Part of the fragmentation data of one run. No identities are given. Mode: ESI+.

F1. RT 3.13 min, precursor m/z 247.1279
ion 120.053: 1000; ion 174.105: 571; ion 113.006: 201; ion 103.024: 155; ion 105.041: 75; ion 91.022: 73; ion 117.042: 60; ion 121.056: 60; ion 72.046: 57; ion 100.046: 51; ion 129.044: 51; ion 85.006: 43; ion 130.974: 42; ion 156.065: 41; ion 93.039: 40; ion 154.051: 37; ion 157.077: 35; ion 130.039: 34; ion 118.038: 33; ion 219.131: 32; ion 175.109: 32; ion 132.055: 30

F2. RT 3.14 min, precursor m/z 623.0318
ion 540.004: 1000; ion 623.032: 846; ion 477.985: 356; ion 558.015: 331; ion 475.989: 210; ion 393.964: 200; ion 455.982: 182; ion 217.115: 176; ion 337.214: 153; ion 155.058: 149; ion 415.966: 134; ion 413.970: 134; ion 484.288: 127; ion 365.210: 122; ion 183.128: 114; ion 331.943: 111; ion 245.113: 103; ion 512.283: 97; ion 541.005: 85; ion 351.950: 78; ion 263.124: 71; ion 289.930: 65

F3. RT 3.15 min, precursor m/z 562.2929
ion 263.124: 1000; ion 264.128: 191; ion 120.053: 187; ion 536.284: 173; ion 226.138: 173; ion 70.030: 149; ion 326.160: 114; ion 166.063: 106; ion 373.215: 97; ion 217.115: 96; ion 209.073: 69; ion 129.075: 68; ion 169.111: 68; ion 389.211: 66; ion 537.287: 66; ion 245.113: 62; ion 197.109: 60; ion 181.076: 60; ion 489.231: 46; ion 355.204: 37; ion 303.164: 37; ion 518.271: 35

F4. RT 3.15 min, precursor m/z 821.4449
ion 437.197: 1000; ion 215.121: 957; ion 169.111: 617; ion 409.201: 548; ion 338.125: 450; ion 272.147: 398; ion 550.285: 387; ion 385.236: 331; ion 607.308: 303; ion 438.200: 254; ion 581.363: 226; ion 155.057: 150; ion 551.288: 139; ion 410.204: 131; ion 197.108: 126; ion 216.124: 119; ion 367.225: 119; ion 608.311: 114; ion 310.201: 93; ion 339.128: 91; ion 582.366: 84; ion 386.239: 81

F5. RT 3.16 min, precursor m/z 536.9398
ion 263.124: 1000; ion 169.111: 268; ion 129.075: 258; ion 226.138: 232; ion 70.030: 223; ion 264.128: 195; ion 389.177: 166; ion 84.048: 154; ion 136.050: 144; ion 217.115: 132; ion 120.053: 121; ion 197.108: 119; ion 326.160: 117; ion 240.118: 112; ion 166.063: 110; ion 245.113: 101; ion 181.076: 76; ion 209.073: 73; ion 371.167: 73; ion 215.102: 54; ion 258.129: 53; ion 181.112: 49

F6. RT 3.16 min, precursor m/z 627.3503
ion 155.058: 1000; ion 337.213: 975; ion 627.348: 931; ion 484.287: 779; ion 183.128: 729; ion 365.209: 703; ion 512.282: 603; ion 217.115: 439; ion 624.033: 428; ion 268.152: 378; ion 211.126: 337; ion 480.277: 330; ion 240.154: 321; ion 252.119: 308; ion 485.292: 308; ion 120.053: 284; ion 302.137: 254; ion 245.112: 244; ion 513.287: 242; ion 366.212: 211; ion 127.060: 207; ion 338.216: 205

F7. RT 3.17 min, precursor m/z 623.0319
ion 540.004: 1000; ion 623.031: 831; ion 477.985: 352; ion 558.014: 338; ion 393.963: 211; ion 475.989: 202; ion 455.982: 177; ion 155.058: 144; ion 337.213: 143; ion 413.970: 137; ion 415.966: 132; ion 331.944: 125; ion 484.288: 116; ion 365.209: 115; ion 183.128: 108; ion 217.115: 97; ion 512.283: 95; ion 541.007: 89; ion 351.951: 83; ion 245.113: 64; ion 240.154: 59; ion 120.053: 58

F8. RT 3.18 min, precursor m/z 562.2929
ion 263.124: 1000; ion 120.053: 199; ion 264.128: 186; ion 536.285: 179; ion 226.138: 172; ion 70.030: 152; ion 326.160: 114; ion 166.063: 108; ion 217.115: 93; ion 373.216: 90; ion 129.075: 79; ion 537.288: 71; ion 389.211: 71; ion 209.074: 70; ion 169.111: 69; ion 181.076: 67; ion 197.109: 66; ion 245.112: 63; ion 355.203: 40; ion 489.233: 38; ion 518.272: 35; ion 136.050: 34

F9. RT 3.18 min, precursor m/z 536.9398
ion 263.124: 1000; ion 169.111: 279; ion 129.076: 278; ion 226.137: 249; ion 70.030: 236; ion 264.128: 182; ion 389.177: 164; ion 217.116: 146; ion 136.049: 145; ion 84.048: 143; ion 197.109: 129; ion 120.053: 125; ion 240.118: 123; ion 166.063: 118; ion 326.161: 113; ion 245.113: 101; ion 211.125: 80; ion 371.166: 79; ion 229.137: 76; ion 181.076: 70; ion 209.073: 65; ion 258.129: 60

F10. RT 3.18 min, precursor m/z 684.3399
ion 263.124: 1000; ion 264.127: 172; ion 392.158: 137; ion 181.076: 113; ion 166.064: 111; ion 226.138: 97; ion 245.080: 95; ion 684.340: 80; ion 70.030: 77; ion 328.155: 71; ion 209.073: 64; ion 120.052: 51; ion 326.161: 50; ion 169.111: 44; ion 389.212: 42; ion 374.161: 41; ion 217.115: 39; ion 197.109: 33; ion 553.269: 32; ion 393.161: 31; ion 255.099: 30; ion 155.057: 30

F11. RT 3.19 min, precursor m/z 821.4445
ion 215.120: 1000; ion 437.197: 902; ion 169.111: 666; ion 409.202: 528; ion 338.125: 434; ion 272.146: 312; ion 550.284: 285; ion 351.195: 282; ion 385.236: 270; ion 438.201: 244; ion 607.308: 241; ion 155.057: 206; ion 360.183: 200; ion 70.029: 172; ion 581.365: 160; ion 314.124: 156; ion 263.124: 156; ion 413.197: 148; ion 379.189: 148; ion 197.109: 147; ion 352.196: 133; ion 608.374: 132

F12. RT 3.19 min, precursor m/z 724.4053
ion 365.209: 1000; ion 480.277: 982; ion 337.213: 962; ion 724.405: 453; ion 155.058: 299; ion 183.128: 285; ion 481.280: 281; ion 252.118: 215; ion 366.213: 215; ion 245.112: 186; ion 217.115: 175; ion 338.217: 171; ion 609.340: 166; ion 211.126: 164; ion 268.150: 105; ion 627.348: 98; ion 240.154: 86; ion 610.343: 85; ion 120.052: 84; ion 70.029: 76; ion 326.198: 72; ion 581.341: 66

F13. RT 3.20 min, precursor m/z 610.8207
ion 263.125: 1000; ion 217.116: 691; ion 226.138: 307; ion 245.113: 258; ion 70.030: 208; ion 264.128: 187; ion 389.212: 149; ion 326.161: 147; ion 166.063: 144; ion 218.119: 123; ion 120.053: 111; ion 209.073: 101; ion 129.076: 95; ion 197.109: 90; ion 169.111: 90; ion 181.076: 81; ion 588.302: 67; ion 489.230: 63; ion 371.199: 50; ion 547.762: 50; ion 261.108: 49; ion 246.115: 49

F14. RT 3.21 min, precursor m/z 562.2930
ion 263.124: 1000; ion 120.053: 197; ion 264.128: 186; ion 226.138: 166; ion 536.285: 164; ion 70.030: 115; ion 166.064: 107; ion 326.160: 106; ion 373.215: 94; ion 217.115: 91; ion 169.111: 79; ion 129.075: 79; ion 209.074: 75; ion 245.113: 71; ion 389.210: 63; ion 181.076: 62; ion 537.289: 62; ion 197.109: 59; ion 303.162: 41; ion 355.203: 38; ion 508.289: 34; ion 136.049: 33

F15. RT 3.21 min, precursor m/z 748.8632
ion 263.124: 1000; ion 277.072: 263; ion 196.040: 223; ion 264.127: 191; ion 217.115: 135; ion 226.138: 129; ion 166.063: 116; ion 714.383: 114; ion 259.060: 92; ion 746.388: 79; ion 70.030: 72; ion 213.069: 71; ion 185.071: 68; ion 209.072: 65; ion 167.059: 60; ion 245.114: 60; ion 392.173: 56; ion 715.388: 55; ion 588.302: 53; ion 633.343: 50; ion 326.162: 49; ion 521.200: 48

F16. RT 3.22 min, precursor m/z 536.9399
ion 263.124: 1000; ion 169.111: 321; ion 129.075: 294; ion 226.138: 243; ion 70.030: 226; ion 136.050: 200; ion 264.127: 195; ion 84.048: 170; ion 389.178: 160; ion 197.109: 153; ion 217.116: 152; ion 120.053: 144; ion 215.121: 119; ion 326.161: 112; ion 166.063: 112; ion 211.126: 97; ion 240.118: 94; ion 245.113: 93; ion 181.076: 88; ion 229.136: 81; ion 209.073: 81; ion 116.041: 68

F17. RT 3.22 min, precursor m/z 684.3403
ion 263.124: 1000; ion 264.128: 186; ion 166.064: 123; ion 70.029: 120; ion 181.076: 116; ion 392.158: 111; ion 120.052: 90; ion 226.138: 82; ion 245.079: 76; ion 326.160: 67; ion 229.137: 66; ion 684.341: 64; ion 169.112: 63; ion 209.074: 60; ion 86.064: 58; ion 171.054: 58; ion 328.157: 55; ion 129.075: 53; ion 136.050: 51; ion 374.161: 48; ion 227.087: 42; ion 86.027: 40

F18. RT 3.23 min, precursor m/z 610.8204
ion 263.124: 1000; ion 217.115: 599; ion 226.138: 320; ion 245.112: 240; ion 264.127: 192; ion 70.030: 184; ion 389.211: 156; ion 326.161: 141; ion 166.064: 130; ion 120.053: 128; ion 129.075: 127; ion 218.118: 107; ion 169.110: 98; ion 197.109: 95; ion 209.074: 83; ion 489.232: 70; ion 181.075: 66; ion 588.302: 56; ion 547.759: 55; ion 136.050: 53; ion 585.336: 51; ion 183.128: 49

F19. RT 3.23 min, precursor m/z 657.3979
ion 360.183: 1000; ion 263.124: 502; ion 361.186: 248; ion 199.125: 149; ion 171.127: 80; ion 264.128: 78; ion 197.108: 55; ion 459.254: 44; ion 169.111: 43; ion 70.029: 38; ion 195.094: 37; ion 362.188: 32; ion 298.201: 27; ion 120.052: 26; ion 126.028: 24; ion 395.257: 24; ion 201.103: 21; ion 296.185: 20

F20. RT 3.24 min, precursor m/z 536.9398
ion 263.124: 1000; ion 169.111: 311; ion 129.075: 293; ion 70.030: 248; ion 226.137: 238; ion 264.127: 194; ion 84.048: 184; ion 136.050: 169; ion 120.053: 158; ion 197.108: 156; ion 326.160: 143; ion 389.177: 137; ion 217.115: 130; ion 240.117: 116; ion 166.064: 104; ion 245.113: 88; ion 116.042: 86; ion 371.167: 83; ion 181.077: 79; ion 229.135: 64; ion 227.085: 61; ion 115.057: 61

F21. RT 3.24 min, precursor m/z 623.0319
ion 540.004: 1000; ion 623.032: 845; ion 477.985: 367; ion 558.015: 321; ion 393.963: 220; ion 475.990: 218; ion 455.983: 190; ion 413.971: 157; ion 415.966: 128; ion 331.944: 121; ion 541.006: 89; ion 351.951: 83; ion 457.979: 74; ion 289.931: 68; ion 269.923: 50; ion 287.934: 47; ion 353.946: 45; ion 395.960: 42; ion 373.957: 41; ion 290.916: 38; ion 478.982: 38; ion 329.947: 36

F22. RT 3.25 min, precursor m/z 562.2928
ion 263.125: 1000; ion 120.052: 250; ion 70.030: 204; ion 226.137: 174; ion 264.128: 163; ion 536.285: 148; ion 217.115: 135; ion 129.075: 130; ion 326.160: 126; ion 166.063: 111; ion 136.049: 90; ion 245.113: 88; ion 389.210: 80; ion 197.109: 78; ion 373.214: 78; ion 537.285: 75; ion 181.078: 70; ion 209.075: 70; ion 169.111: 69; ion 84.047: 63; ion 86.064: 62; ion 115.058: 55

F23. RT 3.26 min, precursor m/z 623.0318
ion 540.003: 1000; ion 623.032: 836; ion 477.985: 402; ion 558.015: 333; ion 393.963: 260; ion 475.990: 238; ion 455.983: 202; ion 413.971: 158; ion 415.966: 140; ion 331.944: 131; ion 541.005: 91; ion 351.950: 89; ion 289.930: 80; ion 457.978: 70; ion 287.935: 57; ion 269.922: 52; ion 373.956: 47; ion 290.914: 47; ion 353.946: 47; ion 291.926: 45; ion 333.940: 42; ion 125.964: 42

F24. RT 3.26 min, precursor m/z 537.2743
ion 263.125: 1000; ion 169.111: 367; ion 129.076: 315; ion 70.030: 268; ion 226.137: 239; ion 120.053: 221; ion 264.129: 195; ion 136.050: 192; ion 197.109: 187; ion 84.047: 176; ion 217.115: 174; ion 389.175: 149; ion 116.042: 132; ion 240.118: 129; ion 326.160: 125; ion 326.195: 115; ion 183.128: 114; ion 166.063: 112; ion 389.210: 101; ion 371.167: 101; ion 211.124: 93; ion 110.042: 90

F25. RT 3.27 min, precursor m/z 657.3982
ion 360.183: 1000; ion 263.124: 635; ion 361.185: 270; ion 199.125: 143; ion 264.127: 102; ion 120.052: 97; ion 129.075: 92; ion 197.108: 85; ion 171.127: 81; ion 70.030: 68; ion 86.063: 65; ion 136.051: 59; ion 169.110: 57; ion 171.055: 51; ion 155.058: 49; ion 201.104: 47; ion 226.137: 46; ion 227.086: 43; ion 86.027: 43; ion 127.060: 42; ion 116.041: 39; ion 195.094: 37

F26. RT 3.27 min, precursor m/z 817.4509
ion 351.194: 1000; ion 817.454: 704; ion 478.262: 609; ion 379.188: 476; ion 171.055: 323; ion 263.125: 292; ion 450.267: 276; ion 183.127: 260; ion 376.216: 254; ion 266.100: 253; ion 86.063: 252; ion 360.180: 231; ion 120.052: 230; ion 326.194: 213; ion 70.030: 211; ion 352.196: 204; ion 230.097: 201; ion 211.125: 171; ion 447.180: 171; ion 227.085: 167; ion 115.058: 162; ion 129.076: 158

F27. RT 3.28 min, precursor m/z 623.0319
ion 540.004: 1000; ion 623.031: 807; ion 477.985: 391; ion 558.015: 336; ion 393.963: 245; ion 475.989: 223; ion 455.983: 196; ion 415.967: 158; ion 331.944: 135; ion 413.970: 128; ion 351.950: 94; ion 541.005: 84; ion 289.930: 81; ion 457.978: 58; ion 125.964: 50; ion 373.956: 48; ion 269.923: 48; ion 290.915: 47; ion 287.935: 46; ion 353.946: 45; ion 395.959: 45; ion 329.948: 39

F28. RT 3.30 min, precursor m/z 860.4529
ion 361.185: 1000; ion 360.183: 988; ion 263.125: 628; ion 497.312: 365; ion 362.187: 341; ion 397.236: 331; ion 398.242: 319; ion 860.452: 312; ion 298.164: 284; ion 672.375: 279; ion 496.309: 214; ion 857.508: 213; ion 264.129: 204; ion 299.166: 190; ion 644.376: 165; ion 197.108: 158; ion 399.242: 151; ion 120.052: 147; ion 189.066: 146; ion 70.030: 145; ion 171.054: 143; ion 296.184: 142

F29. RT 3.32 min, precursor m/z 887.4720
ion 887.470: 1000; ion 480.277: 554; ion 365.210: 495; ion 337.214: 363; ion 481.281: 149; ion 772.405: 140; ion 627.349: 98; ion 261.109: 95; ion 366.212: 93; ion 183.129: 85; ion 233.111: 80; ion 211.126: 72; ion 773.408: 66; ion 155.058: 66; ion 252.119: 65; ion 744.410: 64; ion 338.217: 62; ion 408.185: 49; ion 562.264: 44; ion 512.284: 42; ion 326.196: 39; ion 628.354: 39

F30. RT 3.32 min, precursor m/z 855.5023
ion 360.183: 1000; ion 397.237: 357; ion 496.309: 350; ion 361.185: 236; ion 263.124: 194; ion 298.164: 193; ion 855.503: 138; ion 497.312: 104; ion 398.241: 80; ion 296.185: 73; ion 197.109: 71; ion 369.240: 63; ion 468.313: 63; ion 478.299: 61; ion 459.256: 52; ion 199.088: 41; ion 395.259: 37; ion 169.111: 36; ion 299.167: 32; ion 362.190: 30; ion 264.127: 28; ion 379.226: 27

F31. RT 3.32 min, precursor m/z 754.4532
ion 360.183: 1000; ion 296.184: 353; ion 263.125: 267; ion 361.186: 250; ion 197.109: 235; ion 395.258: 127; ion 169.111: 107; ion 754.451: 105; ion 297.188: 68; ion 367.261: 53; ion 492.314: 50; ion 264.128: 43; ion 459.255: 38; ion 393.242: 36; ion 396.261: 35; ion 362.188: 34; ion 198.112: 32; ion 195.093: 25

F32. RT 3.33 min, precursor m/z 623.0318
ion 540.004: 1000; ion 623.031: 894; ion 477.985: 398; ion 558.015: 330; ion 393.963: 238; ion 475.989: 237; ion 455.982: 208; ion 413.971: 153; ion 415.966: 125; ion 331.943: 118; ion 541.006: 87; ion 289.930: 87; ion 351.950: 85; ion 457.978: 61; ion 290.915: 45; ion 353.944: 44; ion 373.957: 44; ion 329.947: 42; ion 478.984: 42; ion 395.959: 41; ion 287.934: 40; ion 269.922: 40

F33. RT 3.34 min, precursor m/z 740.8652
ion 263.124: 1000; ion 351.194: 214; ion 217.115: 198; ion 264.128: 157; ion 226.138: 139; ion 233.079: 128; ion 714.384: 119; ion 379.189: 115; ion 478.261: 100; ion 245.112: 97; ion 166.063: 96; ion 185.071: 90; ion 70.030: 74; ion 610.821: 73; ion 266.099: 69; ion 611.322: 61; ion 261.076: 60; ion 715.387: 52; ion 489.259: 51; ion 167.059: 49; ion 450.265: 48; ion 633.339: 47

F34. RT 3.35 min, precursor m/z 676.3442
ion 263.124: 1000; ion 264.128: 200; ion 226.138: 145; ion 376.160: 143; ion 120.053: 124; ion 166.063: 113; ion 217.115: 110; ion 189.067: 110; ion 460.286: 102; ion 70.030: 90; ion 375.194: 87; ion 676.345: 86; ion 104.023: 75; ion 488.282: 73; ion 326.160: 73; ion 201.086: 69; ion 245.112: 68; ion 209.074: 64; ion 181.075: 55; ion 229.083: 54; ion 389.210: 52; ion 169.111: 42

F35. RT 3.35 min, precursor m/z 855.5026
ion 360.182: 1000; ion 397.237: 389; ion 496.309: 324; ion 361.186: 227; ion 263.124: 219; ion 298.164: 199; ion 855.502: 109; ion 497.313: 102; ion 197.109: 83; ion 296.184: 79; ion 398.241: 75; ion 468.312: 71; ion 369.242: 64; ion 478.298: 63; ion 459.256: 47; ion 199.088: 47; ion 395.258: 45; ion 169.111: 40; ion 264.128: 32; ion 362.189: 32; ion 299.167: 31; ion 341.173: 30

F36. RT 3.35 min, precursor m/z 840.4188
ion 263.125: 1000; ion 341.172: 598; ion 817.921: 305; ion 840.420: 297; ion 818.422: 239; ion 264.126: 199; ion 226.101: 198; ion 434.198: 197; ion 244.113: 160; ion 818.921: 142; ion 415.195: 131; ion 166.064: 130; ion 209.074: 125; ion 342.175: 118; ion 155.094: 108; ion 226.138: 100; ion 531.251: 94; ion 115.058: 90; ion 326.160: 90; ion 588.301: 89; ion 714.380: 87; ion 70.030: 86

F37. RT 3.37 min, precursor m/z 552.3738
ion 229.137: 1000; ion 211.125: 476; ion 183.128: 385; ion 230.141: 150; ion 324.218: 95; ion 70.030: 91; ion 552.373: 86; ion 212.129: 70; ion 86.064: 59; ion 342.228: 53; ion 184.131: 52; ion 306.206: 40; ion 439.285: 37; ion 126.028: 25; ion 325.220: 22

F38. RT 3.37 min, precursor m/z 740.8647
ion 263.124: 1000; ion 351.193: 380; ion 217.116: 224; ion 379.189: 209; ion 478.261: 182; ion 264.127: 160; ion 233.079: 151; ion 245.113: 140; ion 226.138: 133; ion 714.383: 122; ion 266.099: 104; ion 70.030: 103; ion 166.064: 101; ion 450.264: 94; ion 261.075: 80; ion 352.197: 77; ion 120.053: 73; ion 185.071: 71; ion 183.128: 66; ion 633.339: 65; ion 326.160: 64; ion 167.059: 64

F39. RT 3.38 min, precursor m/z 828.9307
ion 341.172: 1000; ion 244.114: 255; ion 342.174: 219; ion 434.198: 205; ion 673.340: 205; ion 226.101: 166; ion 526.265: 116; ion 645.344: 111; ion 644.341: 103; ion 674.343: 101; ion 531.254: 74; ion 323.161: 74; ion 406.202: 73; ion 395.222: 73; ion 616.343: 69; ion 436.250: 67; ion 245.115: 63; ion 435.199: 62; ion 115.058: 60; ion 488.246: 59; ion 263.126: 45; ion 120.053: 43

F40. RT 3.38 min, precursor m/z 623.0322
ion 540.004: 1000; ion 623.031: 831; ion 477.985: 391; ion 558.015: 346; ion 393.963: 240; ion 475.990: 221; ion 455.982: 201; ion 413.970: 140; ion 415.966: 121; ion 331.944: 108; ion 541.007: 92; ion 351.951: 85; ion 457.978: 71; ion 289.930: 67; ion 269.923: 47; ion 329.947: 47; ion 287.935: 44; ion 353.946: 41; ion 290.916: 38; ion 478.984: 38; ion 351.195: 38; ion 373.957: 37

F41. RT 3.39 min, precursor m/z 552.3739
ion 229.138: 1000; ion 211.126: 494; ion 183.128: 402; ion 230.141: 158; ion 70.030: 133; ion 324.217: 82; ion 552.373: 79; ion 86.063: 76; ion 212.129: 74; ion 184.131: 62; ion 342.229: 45; ion 306.207: 32; ion 439.286: 30; ion 126.028: 27; ion 98.029: 25; ion 421.272: 21

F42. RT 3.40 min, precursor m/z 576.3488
ion 404.719: 1000; ion 405.222: 508; ion 231.154: 470; ion 390.722: 429; ion 183.128: 350; ion 86.064: 347; ion 461.264: 307; ion 574.357: 285; ion 211.125: 278; ion 447.265: 266; ion 70.029: 212; ion 391.223: 210; ion 155.058: 192; ion 461.764: 170; ion 447.766: 169; ion 342.194: 163; ion 405.723: 122; ion 410.243: 112; ion 356.192: 110; ion 263.125: 101; ion 331.183: 91; ion 120.053: 90

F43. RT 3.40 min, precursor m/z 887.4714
ion 887.470: 1000; ion 480.278: 630; ion 365.210: 590; ion 337.213: 450; ion 481.281: 168; ion 383.222: 157; ion 627.350: 151; ion 772.404: 151; ion 183.128: 114; ion 261.109: 102; ion 211.126: 98; ion 155.058: 98; ion 366.212: 97; ion 252.118: 85; ion 245.113: 83; ion 120.053: 79; ion 233.111: 76; ion 229.137: 70; ion 773.408: 67; ion 744.408: 61; ion 338.218: 58; ion 263.123: 56

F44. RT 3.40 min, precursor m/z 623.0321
ion 540.004: 1000; ion 623.031: 857; ion 477.985: 357; ion 558.015: 329; ion 393.963: 217; ion 475.990: 212; ion 455.982: 197; ion 413.970: 151; ion 415.967: 134; ion 331.944: 116; ion 541.008: 92; ion 351.951: 88; ion 457.977: 70; ion 289.931: 67; ion 353.946: 47; ion 329.948: 45; ion 269.923: 44; ion 287.934: 41; ion 395.960: 39; ion 290.914: 38; ion 373.956: 38; ion 333.939: 37

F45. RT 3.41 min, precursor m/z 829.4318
ion 341.172: 1000; ion 244.114: 334; ion 673.339: 259; ion 434.198: 234; ion 342.174: 203; ion 226.102: 192; ion 526.268: 129; ion 674.342: 108; ion 644.341: 98; ion 645.342: 97; ion 531.254: 83; ion 323.160: 83; ion 436.249: 78; ion 616.344: 74; ion 245.114: 71; ion 395.222: 67; ion 120.054: 61; ion 115.058: 58; ion 488.247: 56; ion 406.203: 54; ion 408.252: 52; ion 435.202: 51

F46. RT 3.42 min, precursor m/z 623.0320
ion 540.004: 1000; ion 623.032: 803; ion 477.985: 386; ion 558.014: 341; ion 393.963: 243; ion 475.990: 234; ion 455.983: 206; ion 413.970: 160; ion 415.966: 138; ion 331.944: 131; ion 351.193: 119; ion 351.951: 99; ion 541.006: 92; ion 289.931: 71; ion 457.980: 64; ion 266.099: 57; ion 373.955: 48; ion 269.922: 47; ion 353.947: 47; ion 290.915: 47; ion 287.935: 47; ion 379.190: 46

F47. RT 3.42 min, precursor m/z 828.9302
ion 341.172: 1000; ion 244.113: 244; ion 673.339: 224; ion 434.197: 205; ion 342.175: 199; ion 226.102: 178; ion 526.268: 124; ion 644.339: 99; ion 645.343: 92; ion 674.341: 90; ion 395.220: 83; ion 531.253: 77; ion 436.249: 75; ion 616.342: 70; ion 435.199: 66; ion 406.203: 65; ion 323.162: 62; ion 120.052: 52; ion 245.115: 50; ion 115.057: 49; ion 488.247: 48; ion 675.340: 42

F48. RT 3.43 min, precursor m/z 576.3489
ion 404.720: 1000; ion 231.153: 650; ion 405.220: 505; ion 86.064: 433; ion 390.720: 429; ion 70.030: 285; ion 183.127: 248; ion 461.263: 246; ion 360.182: 239; ion 447.267: 236; ion 211.125: 234; ion 155.059: 230; ion 447.767: 225; ion 263.124: 215; ion 120.052: 191; ion 129.075: 180; ion 391.222: 180; ion 127.060: 178; ion 405.723: 156; ion 342.192: 153; ion 356.191: 125; ion 410.242: 120

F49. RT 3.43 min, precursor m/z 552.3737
ion 229.137: 1000; ion 211.126: 508; ion 183.127: 497; ion 70.029: 273; ion 120.054: 202; ion 86.064: 198; ion 115.058: 189; ion 244.114: 167; ion 181.075: 146; ion 230.142: 140; ion 341.172: 139; ion 226.100: 130; ion 129.076: 123; ion 212.129: 109; ion 136.051: 108; ion 171.055: 108; ion 127.059: 102; ion 263.124: 90; ion 110.042: 77; ion 209.075: 74; ion 84.049: 74; ion 169.111: 73

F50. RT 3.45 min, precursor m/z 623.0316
ion 540.004: 1000; ion 623.032: 816; ion 477.985: 406; ion 558.015: 338; ion 393.963: 258; ion 455.983: 218; ion 475.989: 217; ion 415.966: 152; ion 413.971: 151; ion 331.944: 124; ion 351.951: 100; ion 541.006: 86; ion 289.931: 80; ion 351.193: 79; ion 457.978: 70; ion 373.956: 51; ion 269.922: 48; ion 333.940: 48; ion 287.934: 46; ion 353.947: 46; ion 329.948: 46; ion 290.915: 45

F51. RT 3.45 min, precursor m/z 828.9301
ion 341.172: 1000; ion 244.113: 246; ion 673.339: 217; ion 342.174: 215; ion 434.197: 176; ion 226.101: 176; ion 526.265: 126; ion 645.341: 111; ion 674.340: 92; ion 406.201: 81; ion 644.340: 79; ion 395.221: 77; ion 616.345: 72; ion 531.253: 71; ion 323.161: 68; ion 436.250: 63; ion 488.245: 54; ion 245.115: 54; ion 435.200: 52; ion 115.058: 51; ion 120.053: 49; ion 198.104: 46

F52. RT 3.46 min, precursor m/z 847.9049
ion 847.903: 1000; ion 663.818: 128; ion 341.172: 111; ion 120.053: 111; ion 86.064: 90; ion 845.473: 90; ion 226.101: 85; ion 171.053: 82; ion 115.058: 80; ion 263.124: 73; ion 677.812: 67; ion 664.321: 67; ion 209.073: 65; ion 434.198: 58; ion 678.313: 57; ion 839.892: 55; ion 783.871: 54; ion 227.086: 54; ion 839.388: 52; ion 714.420: 49; ion 199.088: 49; ion 664.823: 48

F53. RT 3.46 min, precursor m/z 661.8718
ion 245.097: 1000; ion 583.322: 207; ion 397.236: 180; ion 360.183: 151; ion 496.307: 150; ion 263.125: 146; ion 120.052: 139; ion 70.030: 120; ion 246.099: 114; ion 342.170: 107; ion 229.138: 100; ion 86.064: 100; ion 298.162: 91; ion 227.087: 80; ion 455.259: 79; ion 171.052: 74; ion 361.187: 72; ion 584.319: 68; ion 129.075: 67; ion 497.311: 63; ion 183.127: 58; ion 398.241: 57

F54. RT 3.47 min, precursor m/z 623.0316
ion 540.004: 1000; ion 623.032: 855; ion 477.985: 383; ion 558.015: 332; ion 393.963: 231; ion 475.990: 231; ion 455.983: 205; ion 413.970: 142; ion 415.966: 140; ion 331.943: 119; ion 541.006: 93; ion 351.951: 90; ion 289.930: 79; ion 457.978: 70; ion 290.915: 50; ion 269.923: 47; ion 353.947: 47; ion 373.955: 45; ion 287.935: 42; ion 329.947: 41; ion 391.968: 37; ion 125.964: 37

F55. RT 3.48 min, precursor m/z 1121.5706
ion 478.261: 1000; ion 417.170: 678; ion 351.193: 429; ion 379.189: 427; ion 531.216: 382; ion 591.350: 317; ion 450.266: 305; ion 479.265: 278; ion 705.393: 213; ion 418.173: 170; ion 532.220: 126; ion 284.127: 116; ion 644.304: 115; ion 592.350: 111; ion 380.191: 92; ion 706.394: 90; ion 266.100: 81; ion 352.195: 80; ion 327.194: 78; ion 320.114: 65; ion 451.270: 65; ion 660.373: 59

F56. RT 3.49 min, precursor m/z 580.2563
ion 580.256: 1000; ion 499.737: 989; ion 500.240: 720; ion 263.125: 459; ion 420.699: 297; ion 522.742: 294; ion 535.256: 280; ion 523.243: 242; ion 500.741: 234; ion 372.167: 218; ion 323.653: 210; ion 420.200: 207; ion 358.168: 188; ion 429.701: 187; ion 535.764: 175; ion 301.142: 158; ion 70.030: 151; ion 514.237: 131; ion 110.042: 125; ion 571.754: 122; ion 372.666: 114; ion 349.655: 113

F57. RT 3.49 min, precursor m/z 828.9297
ion 341.171: 1000; ion 244.114: 307; ion 673.338: 268; ion 434.197: 240; ion 342.175: 230; ion 226.101: 227; ion 263.123: 144; ion 644.342: 124; ion 360.184: 123; ion 526.263: 114; ion 674.338: 110; ion 645.345: 110; ion 120.053: 101; ion 115.059: 84; ion 616.343: 79; ion 70.030: 77; ion 531.254: 73; ion 183.129: 72; ion 435.201: 70; ion 436.249: 70; ion 245.113: 69; ion 395.224: 66

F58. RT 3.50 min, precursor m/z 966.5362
ion 360.183: 1000; ion 361.186: 216; ion 508.274: 193; ion 409.202: 175; ion 263.124: 167; ion 607.344: 81; ion 381.205: 66; ion 509.276: 57; ion 480.278: 47; ion 459.255: 32; ion 410.205: 32; ion 169.111: 30; ion 362.189: 29; ion 310.128: 29; ion 608.348: 28; ion 264.128: 25

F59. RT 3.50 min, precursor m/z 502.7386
ion 429.202: 1000; ion 502.738: 913; ion 120.053: 720; ion 407.189: 541; ion 429.703: 483; ion 407.689: 294; ion 420.195: 245; ion 430.203: 227; ion 480.725: 206; ion 287.126: 191; ion 481.225: 184; ion 358.659: 176; ion 420.697: 151; ion 380.673: 140; ion 474.201: 136; ion 396.696: 123; ion 493.734: 120; ion 167.059: 117; ion 371.668: 114; ion 397.197: 111; ion 359.158: 111; ion 323.158: 89

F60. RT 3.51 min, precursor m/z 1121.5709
ion 478.262: 1000; ion 417.170: 750; ion 351.193: 666; ion 531.218: 570; ion 379.187: 524; ion 450.267: 399; ion 360.183: 366; ion 479.263: 339; ion 591.349: 307; ion 705.397: 277; ion 418.175: 224; ion 284.126: 177; ion 532.223: 155; ion 380.193: 121; ion 266.100: 103; ion 592.352: 100; ion 327.193: 99; ion 263.128: 97; ion 352.198: 97; ion 706.396: 92; ion 320.112: 92; ion 644.307: 91

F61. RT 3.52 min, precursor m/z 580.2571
ion 263.124: 1000; ion 129.076: 316; ion 499.738: 292; ion 70.030: 286; ion 580.261: 273; ion 226.137: 264; ion 110.041: 254; ion 120.053: 185; ion 169.112: 183; ion 266.145: 174; ion 171.055: 174; ion 264.127: 171; ion 326.163: 162; ion 502.738: 129; ion 429.703: 127; ion 500.242: 127; ion 181.076: 119; ion 86.064: 116; ion 503.242: 115; ion 189.065: 114; ion 197.110: 114; ion 166.065: 108

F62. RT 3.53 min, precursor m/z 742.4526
ion 211.126: 1000; ion 183.128: 792; ion 441.301: 753; ion 155.058: 497; ion 324.217: 379; ion 231.153: 307; ion 625.369: 289; ion 742.451: 281; ion 284.127: 258; ion 302.138: 256; ion 484.289: 237; ion 399.196: 232; ion 512.284: 223; ion 442.305: 212; ion 127.059: 191; ion 371.201: 147; ion 217.116: 147; ion 597.374: 142; ion 212.129: 137; ion 245.113: 136; ion 263.124: 114; ion 70.030: 107

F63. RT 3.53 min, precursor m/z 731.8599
ion 263.124: 1000; ion 226.138: 206; ion 264.127: 167; ion 714.385: 139; ion 217.116: 135; ion 166.063: 98; ion 340.123: 86; ion 70.030: 74; ion 715.386: 59; ion 209.073: 51; ion 326.161: 44; ion 245.112: 43; ion 389.211: 41; ion 487.196: 40; ion 585.339: 39; ion 120.052: 36; ion 129.076: 35; ion 181.075: 34; ion 622.028: 33; ion 227.140: 32; ion 374.161: 31; ion 392.175: 31

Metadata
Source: Micrococcus sp.
MS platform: impact HD
Preparation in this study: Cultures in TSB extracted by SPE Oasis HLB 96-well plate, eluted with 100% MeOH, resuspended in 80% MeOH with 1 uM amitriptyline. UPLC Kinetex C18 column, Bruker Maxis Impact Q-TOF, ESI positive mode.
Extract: SPE HLB, 100% MeOH elution
Setting: human skin isolate
Medium: TSB
Material: culture extract of skin isolate
Data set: Human Skin Microbiome Isolates
Tags: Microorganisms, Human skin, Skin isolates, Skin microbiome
